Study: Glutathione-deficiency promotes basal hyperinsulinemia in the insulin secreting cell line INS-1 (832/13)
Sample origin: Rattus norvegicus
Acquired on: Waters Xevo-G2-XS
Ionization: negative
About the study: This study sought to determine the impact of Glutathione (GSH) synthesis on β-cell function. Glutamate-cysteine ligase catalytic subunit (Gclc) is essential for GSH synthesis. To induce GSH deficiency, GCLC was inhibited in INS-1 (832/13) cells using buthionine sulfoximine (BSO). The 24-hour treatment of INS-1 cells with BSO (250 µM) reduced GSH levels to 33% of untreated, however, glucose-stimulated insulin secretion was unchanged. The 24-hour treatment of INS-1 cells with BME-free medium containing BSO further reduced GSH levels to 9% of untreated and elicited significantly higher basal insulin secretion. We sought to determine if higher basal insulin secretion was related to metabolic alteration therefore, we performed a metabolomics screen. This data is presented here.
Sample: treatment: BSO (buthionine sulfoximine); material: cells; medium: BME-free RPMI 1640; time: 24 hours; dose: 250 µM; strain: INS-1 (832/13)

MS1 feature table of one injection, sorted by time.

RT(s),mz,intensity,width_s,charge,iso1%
160,266.996,4.9e3,3,-,-
160,555.272,4.8e4,2,-,-
161,900.562,2.0e4,13,-,-
161,498.288,4.2e4,3,1,26
161,483.149,1.1e4,5,1,31
161,222.990,1.0e4,5,-,-
161,252.940,9.3e3,30,1,22
161,630.330,6.5e3,9,1,40
161,632.344,5.7e3,7,-,-
162,533.289,1.2e4,2,-,-
162,181.010,9.2e3,5,-,-
162,258.918,5.5e4,3,-,-
162,901.565,1.0e4,13,1,67
162,206.083,5.8e3,9,-,-
162,356.090,5.3e3,28,-,-
162,512.297,5.0e3,3,-,-
163,300.066,7.1e3,28,-,-
163,383.289,7.3e3,2,-,-
163,584.346,1.9e4,7,1,33
163,608.336,5.9e3,9,-,-
164,462.297,6.4e4,6,1,21
164,602.301,4.2e4,5,1,28
164,606.325,1.6e4,7,1,31
164,94.924,8.3e3,27,-,-
164,311.222,6.3e3,3,-,-
164,552.308,4.2e4,8,1,27
164,534.355,1.7e4,8,-,-
164,904.591,5.1e3,14,1,52
164,604.310,3.0e4,6,1,28
165,495.268,5.6e3,2,-,-
165,583.329,4.9e3,4,-,-
165,311.168,1.5e4,17,-,-
165,483.270,6.1e4,2,1,20
165,398.103,2.8e4,58,1,26
165,582.317,1.6e4,5,-,-
165,373.101,1.1e4,31,-,-
165,658.418,1.0e4,2,-,-
165,876.561,6.8e3,13,-,-
166,893.555,2.6e4,8,-,-
166,508.568,1.1e4,3,-,-
